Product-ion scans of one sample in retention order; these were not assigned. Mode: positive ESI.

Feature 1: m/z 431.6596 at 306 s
#m/z|norm. int.
128.9474|999
160.0419|999

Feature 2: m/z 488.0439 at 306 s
#m/z|norm. int.
160.0331|999
242.0372|49
324.0442|49

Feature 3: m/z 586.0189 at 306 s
#m/z|norm. int.
104.9908|62
160.0313|486
176.0122|558
176.0625|155
186.9893|31
187.0066|93
242.0284|93
242.0503|62
258.0088|93
269.0007|155
279.9585|62
284.9652|62
324.0467|383
338.9827|62
340.0158|999
340.0598|61
340.0754|155
362.0016|62

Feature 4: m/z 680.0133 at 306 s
#m/z|norm. int.
186.9931|69
269.0007|999
270.0019|476
350.9963|72
352.0027|73
433.0030|271
434.0095|443
515.0036|42
516.0054|69

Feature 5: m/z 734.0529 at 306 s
#m/z|norm. int.
160.0331|59
268.9984|65
324.0417|999
406.0434|101
433.0176|34
488.0491|497
570.0388|166

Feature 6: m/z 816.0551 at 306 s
#m/z|norm. int.
160.0348|32
268.9961|109
324.0417|818
406.0490|91
433.0059|80
488.0429|929
515.0196|71
515.0387|39
570.0455|999
652.0641|98

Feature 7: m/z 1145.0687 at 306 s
#m/z|norm. int.
433.0030|180
515.0196|179
570.0555|189
653.0513|311
734.0624|180
735.0565|225
761.0133|386
817.0352|564
817.1195|384
843.0215|345
899.0609|496
899.0861|498
924.9937|205
925.0322|523
981.0485|999
981.1277|442
1006.9835|180
1063.0779|375

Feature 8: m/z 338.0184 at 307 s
#m/z|norm. int.
104.9865|73
104.9980|121
174.0157|824
195.9999|999
278.0058|48

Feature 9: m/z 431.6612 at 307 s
#m/z|norm. int.
195.9921|999

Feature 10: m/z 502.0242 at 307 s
#m/z|norm. int.
104.9937|187
160.0331|292
174.0157|249
186.9913|179
195.9960|327
256.0152|338
268.9939|197
278.0011|999
324.0343|86
324.0520|45
338.0082|112
360.0020|117

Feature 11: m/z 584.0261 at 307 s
#m/z|norm. int.
104.9908|50
160.0331|162
174.0102|55
186.9933|203
195.9921|86
256.0152|175
268.9985|263
269.9974|40
277.9918|999
324.0444|219
325.0469|57
338.0211|608
350.9938|40
360.0020|868
420.0226|50
432.9886|40
442.0090|541
524.0071|58

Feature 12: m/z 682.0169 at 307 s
#m/z|norm. int.
186.9933|240
268.9939|999
269.9951|666
271.0051|524
271.9984|239
292.9579|144
294.0364|144
350.9938|144
352.0161|144
352.9949|144
376.0354|192
433.0120|239
434.0038|239
434.0302|191
435.0085|395
436.0027|594
436.0291|475
518.0123|192

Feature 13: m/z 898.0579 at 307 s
#m/z|norm. int.
269.0008|59
324.0494|103
406.0351|36
433.0091|80
488.0432|272
515.0135|85
570.0491|999
652.0536|147
679.0275|40
734.0552|87

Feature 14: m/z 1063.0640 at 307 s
#m/z|norm. int.
268.9916|155
515.0198|281
570.0558|430
570.0760|320
571.0359|270
597.0168|182
653.0588|184
679.0092|338
734.0629|389
735.0607|714
761.0060|214
816.0478|195
817.0677|526
843.0139|344
898.0461|257
898.0798|154
899.0529|999
981.0667|171

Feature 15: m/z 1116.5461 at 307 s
#m/z|norm. int.
269.0054|266
432.9974|609
433.0208|457
488.0339|222
515.0007|999
570.0391|424
596.9996|375
678.9982|464
679.0275|677
761.0292|547
816.0599|277
843.0098|939
898.0504|301
925.0113|579
1007.0599|629
1007.0955|247
1062.0615|337
1089.0161|568

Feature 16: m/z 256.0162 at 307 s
#m/z|norm. int.
84.9628|214
84.9680|71
104.9966|143
112.9548|71
174.0231|999
195.9999|571
196.0117|284

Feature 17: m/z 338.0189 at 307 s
#m/z|norm. int.
104.9937|123
174.0157|999
195.9940|865

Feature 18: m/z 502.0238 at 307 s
#m/z|norm. int.
104.9908|288
174.0139|203
186.9933|128
195.9940|201
256.0197|184
269.0008|53
277.9988|999
338.0263|89
359.9993|69

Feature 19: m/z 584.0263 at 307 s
#m/z|norm. int.
174.0120|47
186.9971|110
195.9960|71
256.0129|106
268.9985|125
277.9965|999
324.0418|30
338.0185|499
360.0046|719
420.0197|44
442.0031|455

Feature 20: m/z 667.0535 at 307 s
#m/z|norm. int.
104.9966|109
186.9952|200
269.0008|580
269.9928|181
278.0035|551
278.9955|331
338.0340|308
339.0269|368
360.0180|386
360.9731|143
360.9972|505
420.9792|511
433.0003|109
433.0266|109
442.0090|704
443.0081|999
524.0071|181
524.9919|670

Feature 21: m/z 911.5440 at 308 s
#m/z|norm. int.
268.9962|213
324.0418|304
432.9857|147
433.0032|259
488.0308|153
488.0525|180
515.0039|272
524.0103|465
570.0122|202
570.0391|250
606.0049|683
687.9952|999
734.0629|142
761.0137|175
770.0182|417
843.0261|150
852.0220|321
898.0630|143

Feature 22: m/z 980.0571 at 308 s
#m/z|norm. int.
268.9985|317
324.0368|136
433.0179|358
488.0432|345
515.0071|474
570.0424|974
597.0271|166
652.0536|999
679.0128|242
734.0591|515
761.0370|135
761.0641|89
816.0638|298
843.0506|272
844.0056|91
898.0672|263
925.0497|103
926.0373|75

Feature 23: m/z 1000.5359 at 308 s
#m/z|norm. int.
268.9962|479
432.9945|551
515.0135|999
596.9962|439
606.0153|239
679.0238|489
687.9805|191
688.0136|239
688.0432|239
760.9943|191
761.0370|320
770.0104|345
843.0098|378
843.0506|419
852.0097|865
852.0548|398
925.0455|294
934.0339|602

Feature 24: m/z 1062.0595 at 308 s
#m/z|norm. int.
268.9985|455
432.9945|334
515.0039|661
516.0089|90
570.0424|839
597.0237|281
598.0095|111
652.0393|279
679.0201|317
734.0476|983
761.0176|235
816.0599|447
843.0139|334
844.0178|99
898.0419|999
925.0113|237
980.0590|231
1007.0376|283

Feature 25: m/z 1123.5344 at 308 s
#m/z|norm. int.
433.0120|435
433.0295|332
514.9847|550
515.0103|999
596.9962|441
679.0238|380
761.0215|271
769.9987|298
843.0261|548
843.0587|426
852.0179|237
924.9857|237
934.0167|402
1006.9885|316
1007.0599|355
1016.0028|417
1016.0297|401
1098.0123|324

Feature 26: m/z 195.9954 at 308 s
#m/z|norm. int.
84.9575|999

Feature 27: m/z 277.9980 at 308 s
#m/z|norm. int.
112.9562|500
112.9637|250
196.0016|999

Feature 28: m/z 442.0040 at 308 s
#m/z|norm. int.
104.9950|82
174.0044|245
174.0155|163
186.9911|82
195.9977|999
277.9937|406

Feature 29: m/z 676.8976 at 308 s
#m/z|norm. int.
186.9872|999
268.9866|999
269.0028|999
269.9970|999
345.9726|999
348.9718|999
348.9954|999
433.0056|999
442.0084|999
451.0054|999
533.0001|999

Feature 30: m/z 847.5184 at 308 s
#m/z|norm. int.
187.0007|151
269.0074|999
432.9851|250
433.0056|557
441.9877|100
442.0143|100
514.9522|100
515.0160|250
516.0018|100
516.9919|100
517.0302|100
523.9968|100
524.0193|201
596.9885|100
605.9799|151
605.9938|251
688.0127|250
769.9977|151

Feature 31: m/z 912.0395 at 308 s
#m/z|norm. int.
433.0027|41
442.0055|77
502.0335|34
515.0096|43
524.0096|321
584.0399|49
584.0671|39
606.0145|507
688.0127|999
770.0172|258
852.0168|132

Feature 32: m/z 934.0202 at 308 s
#m/z|norm. int.
268.9866|33
269.0074|50
360.0042|83
433.0085|50
442.0055|138
514.9937|50
515.0160|67
516.0274|50
524.0096|415
606.0076|999
679.0082|33
688.0238|994
688.0828|80
769.9860|380
770.0406|511
851.9963|120
852.0291|159
852.0537|99

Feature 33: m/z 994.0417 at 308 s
#m/z|norm. int.
433.0085|34
515.0032|67
524.0064|79
597.0023|36
606.0145|449
666.0134|65
679.0156|40
688.0127|392
770.0094|999
852.0127|537
934.0241|232

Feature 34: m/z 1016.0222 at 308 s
#m/z|norm. int.
433.0085|34
442.0025|34
514.9650|34
515.0096|45
524.0128|134
524.0418|66
597.0469|45
606.0076|430
688.0090|999
770.0172|791
852.0209|959
933.9511|33
934.0155|207
1016.0328|34

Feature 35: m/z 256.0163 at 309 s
#m/z|norm. int.
84.9627|110
104.9936|220
112.9562|110
174.0155|999
195.9938|959

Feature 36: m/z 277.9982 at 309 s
#m/z|norm. int.
195.9820|250
195.9938|999
196.0075|500

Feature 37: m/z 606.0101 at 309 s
#m/z|norm. int.
195.9977|122
269.0074|48
277.9984|999
359.9935|602
442.0055|341
523.9904|36

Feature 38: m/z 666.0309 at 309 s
#m/z|norm. int.
186.9949|42
256.0171|37
269.0005|159
278.0008|334
338.0233|298
360.0015|435
420.0249|61
442.0055|999
502.0114|38
524.0128|246

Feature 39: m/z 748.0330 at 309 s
#m/z|norm. int.
269.0051|75
277.9937|106
338.0181|122
360.0042|160
420.0277|65
432.9939|66
441.9995|718
502.0240|95
524.0096|999
606.0215|309

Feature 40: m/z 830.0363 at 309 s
#m/z|norm. int.
269.0005|110
359.9908|31
433.0056|89
442.0025|207
502.0272|76
514.9872|77
524.0000|539
584.0229|44
606.0110|999
688.0201|229
770.0133|41

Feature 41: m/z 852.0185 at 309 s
#m/z|norm. int.
278.0031|48
360.0015|77
442.0084|287
524.0161|862
606.0180|999
688.0127|304
770.0055|61
770.0367|44

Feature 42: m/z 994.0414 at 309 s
#m/z|norm. int.
269.0005|34
432.9997|51
433.0231|32
441.9907|31
515.0128|113
523.9904|64
584.0094|31
597.0194|73
606.0007|283
666.0279|62
666.0497|31
679.0082|108
688.0016|386
761.0127|37
770.0211|999
830.0234|31
852.0209|417
934.0112|205

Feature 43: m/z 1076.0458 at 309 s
#m/z|norm. int.
432.9939|48
515.0223|37
606.0042|49
688.0201|245
770.0133|182
852.0168|999
934.0284|335
1016.0373|410

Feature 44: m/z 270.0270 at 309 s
#m/z|norm. int.
104.9936|999
105.9981|462

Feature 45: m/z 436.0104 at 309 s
#m/z|norm. int.
104.9907|999
105.9938|57
106.9987|57
128.9601|42
186.9949|527
188.0032|57
189.0006|83
189.0122|42
189.9930|42
190.0123|42
268.9958|57

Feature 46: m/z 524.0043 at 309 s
#m/z|norm. int.
104.9936|30
195.9938|199
277.9961|999
359.9988|221

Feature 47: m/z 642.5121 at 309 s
#m/z|norm. int.
104.9936|666
187.0007|999
268.9866|666
277.9890|666
278.0101|999
351.0092|333
360.0041|666
360.0228|333
432.9880|666
441.9788|333
442.0025|666
442.0202|666
523.9903|333
524.0385|333
605.9972|333
606.0179|333

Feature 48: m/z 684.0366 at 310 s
#m/z|norm. int.
104.9892|77
186.9968|77
192.0264|192
268.9912|236
270.9862|77
274.0180|587
274.0343|425
296.0248|77
356.0318|999
378.0157|115
430.0223|115
438.0320|192
438.0702|115
459.9845|77
460.0086|154
512.0162|115
520.0284|115
542.0211|115

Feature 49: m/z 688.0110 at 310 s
#m/z|norm. int.
277.9937|306
359.9988|550
442.0054|999
523.9903|264
606.0110|42

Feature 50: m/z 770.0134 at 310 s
#m/z|norm. int.
120.9732|33
202.9677|67
268.9889|134
269.0027|100
277.9937|100
284.9673|67
359.9935|195
432.9851|67
433.0172|67
441.9907|810
514.9968|67
515.0223|67
524.0032|999
605.9868|297
606.0283|297
606.0387|216
606.0733|67
688.0200|67

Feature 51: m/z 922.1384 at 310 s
#m/z|norm. int.
268.9935|999
350.9986|333
426.9738|333
432.9851|666
432.9997|333
434.0296|666
435.0109|333
514.9968|666
515.0223|666
516.0114|666
524.0353|333
594.0531|333
597.0262|666
673.0017|666
679.0228|666
688.0274|666
836.9769|666
843.0249|666

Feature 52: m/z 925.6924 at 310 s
#m/z|norm. int.
269.0027|257
270.0039|42
351.0065|54
433.0026|625
434.0003|179
515.0095|999
516.0082|570
597.0125|286
598.0155|330
679.0045|232
680.0192|246
761.0126|105
762.0286|130
843.0249|89
844.0289|86

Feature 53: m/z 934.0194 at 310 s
#m/z|norm. int.
268.9935|125
269.0074|166
433.0114|208
441.9877|166
442.0113|125
515.0000|207
516.0018|125
523.9903|421
596.9816|166
597.0091|125
606.0110|999
679.0045|125
688.0126|931
688.0569|418
770.0561|414
843.0290|125
844.0126|125
852.0372|207

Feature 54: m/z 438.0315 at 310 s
#m/z|norm. int.
162.0086|39
183.9940|39
192.0264|999
274.0226|93

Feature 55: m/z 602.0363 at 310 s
#m/z|norm. int.
104.9907|58
186.9987|202
192.0264|353
214.0066|35
265.9920|35
266.0034|35
268.9935|796
274.0250|999
296.0055|112
347.9985|90
356.0238|745
378.0103|99
429.9931|84
430.0281|46
433.0260|58
438.0231|46
438.0584|35
460.0297|46

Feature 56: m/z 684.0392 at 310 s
#m/z|norm. int.
104.9892|66
186.9949|82
192.0225|96
268.9935|999
274.0250|468
350.9933|97
356.0344|889
377.9994|66
430.0048|94
430.0164|82
433.0172|295
438.0378|178
459.9965|146
460.0357|82
512.0067|82
514.9968|154
520.0605|94
541.9949|106

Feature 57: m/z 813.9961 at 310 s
#m/z|norm. int.
104.9921|83
187.0007|218
268.9935|999
269.9878|33
350.9960|115
433.0026|787
434.0003|33
514.9968|291
538.9469|50
597.0091|33
620.9527|83
620.9807|122
702.9545|131
703.0067|110
784.9376|139
784.9612|169
785.0242|82
785.0596|49

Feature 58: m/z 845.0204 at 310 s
#m/z|norm. int.
268.9958|273
269.9993|80
271.0000|102
350.9933|85
352.0050|32
352.9997|41
432.9997|410
434.0091|169
435.0050|403
515.0095|609
516.0082|388
517.0078|999
597.0056|63
598.0086|79
598.0258|39
599.0159|163
679.0009|31
681.0200|78

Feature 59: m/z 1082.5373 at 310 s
#m/z|norm. int.
351.0039|377
432.9938|502
515.0032|999
515.0255|766
597.0193|625
679.0228|502
761.0010|502
761.0436|715
770.0288|502
842.9800|877
843.0371|625
843.0779|625
852.0208|628
925.0186|664
933.9982|694
934.0326|655
934.0583|500
1016.0014|625

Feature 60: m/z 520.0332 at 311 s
#m/z|norm. int.
104.9937|36
162.0141|36
186.9951|48
192.0246|999
214.0089|36
266.0014|36
274.0252|705
296.0009|60
356.0401|63

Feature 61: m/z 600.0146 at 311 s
#m/z|norm. int.
104.9937|104
105.9910|69
186.9951|382
187.9995|179
188.9970|139
192.0246|104
192.0343|69
268.9984|999
269.9950|538
270.9980|703
272.0052|405
274.0113|69
274.0276|104
274.0415|69
351.9869|69
352.0080|69
354.0119|69
436.0084|139

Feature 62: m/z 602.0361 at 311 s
#m/z|norm. int.
186.9913|51
192.0188|329
214.0007|31
265.9969|31
268.9984|61
269.0215|31
274.0229|999
296.0106|71
348.0094|67
356.0269|599
378.0107|78
430.0169|57
438.0412|41
460.0000|41
460.0211|41
512.0040|31

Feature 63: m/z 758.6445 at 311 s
#m/z|norm. int.
274.0345|999
356.0295|999
674.0016|999

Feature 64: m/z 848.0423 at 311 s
#m/z|norm. int.
268.9846|185
269.0030|224
356.0215|470
356.0321|810
433.0060|185
438.0294|492
460.0301|228
512.0040|198
520.0225|999
542.0151|664
594.0228|461
602.0262|816
624.0035|648
624.0316|913
675.9913|251
676.0169|256
706.0061|282
706.0322|314

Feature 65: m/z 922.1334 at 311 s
#m/z|norm. int.
268.9892|333
344.9778|333
426.9829|333
432.9826|333
432.9972|999
508.9656|666
508.9783|333
509.0195|333
514.9814|666
515.0228|333
516.0023|333
590.9888|666
593.9783|333
594.0194|666
676.0096|666
754.9858|666
757.9927|666
837.0062|999

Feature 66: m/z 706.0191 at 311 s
#m/z|norm. int.
104.9908|114
187.0047|215
269.0053|999
296.0034|76
351.0069|114
378.0107|114
378.0243|76
430.0110|190
432.9943|487
433.0206|542
460.0060|76
460.0241|114
511.9945|114
512.0263|114
515.0132|567
597.0269|114
597.0612|114
679.0638|114

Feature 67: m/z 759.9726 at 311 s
#m/z|norm. int.
268.9938|999
324.0265|333
349.9993|333
430.9528|333
432.0240|333
432.9972|333
758.0507|333

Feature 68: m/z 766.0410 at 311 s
#m/z|norm. int.
268.9984|83
274.0252|182
356.0295|702
377.9943|83
378.0216|83
430.0169|83
432.9914|83
438.0383|646
459.9910|125
460.0181|209
512.0073|127
512.0391|83
515.0069|83
520.0353|999
542.0183|644
602.0400|288
623.9860|104
624.0140|115

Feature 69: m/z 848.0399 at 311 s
#m/z|norm. int.
268.9892|141
274.0299|141
356.0269|644
429.9994|106
432.9884|141
438.0294|238
460.0030|176
511.9977|176
514.9941|106
515.0132|176
520.0322|999
542.0118|632
593.9954|235
602.0504|967
623.9789|141
624.0211|379
676.0242|176
706.0135|303

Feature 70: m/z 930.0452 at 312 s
#m/z|norm. int.
268.9984|130
356.0269|163
438.0294|130
514.9909|190
515.0101|271
515.0292|130
520.0129|366
520.0514|313
542.0314|331
602.0228|999
624.0211|373
675.9730|163
676.0169|307
676.0352|189
684.0604|190
706.0061|717
758.0082|130
788.0161|262

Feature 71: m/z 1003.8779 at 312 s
#m/z|norm. int.
268.9938|666
269.0076|333
344.9778|333
432.9855|333
511.9945|333
514.9814|333
593.9920|333
597.0096|333
598.0229|333
675.9803|333
676.0425|666
678.9649|333
679.0052|333
754.9935|333
758.0004|999
840.0255|666
840.0621|999
922.0430|999

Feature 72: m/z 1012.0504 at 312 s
#m/z|norm. int.
268.9961|149
433.0031|149
515.0132|186
520.0322|149
602.0504|360
624.0211|252
681.0316|149
684.0383|330
684.0934|200
706.0359|204
766.0340|149
766.0496|149
788.0121|852
788.0555|999
848.0681|186
869.9785|149
870.0323|417
952.0497|211

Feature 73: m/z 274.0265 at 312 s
#m/z|norm. int.
62.9784|62
104.0039|32
118.0210|32
144.0053|94
162.0106|999
174.0119|94
183.9789|32
183.9885|32
183.9999|32
192.0226|451

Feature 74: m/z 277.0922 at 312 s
#m/z|norm. int.
277.0786|999
277.1067|433

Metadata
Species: Homo sapiens
Instrument: ABI Sciex 6600 TripleTOF
Genotype: wild type
Strain: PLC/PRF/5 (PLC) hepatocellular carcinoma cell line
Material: Cultured cells
Sample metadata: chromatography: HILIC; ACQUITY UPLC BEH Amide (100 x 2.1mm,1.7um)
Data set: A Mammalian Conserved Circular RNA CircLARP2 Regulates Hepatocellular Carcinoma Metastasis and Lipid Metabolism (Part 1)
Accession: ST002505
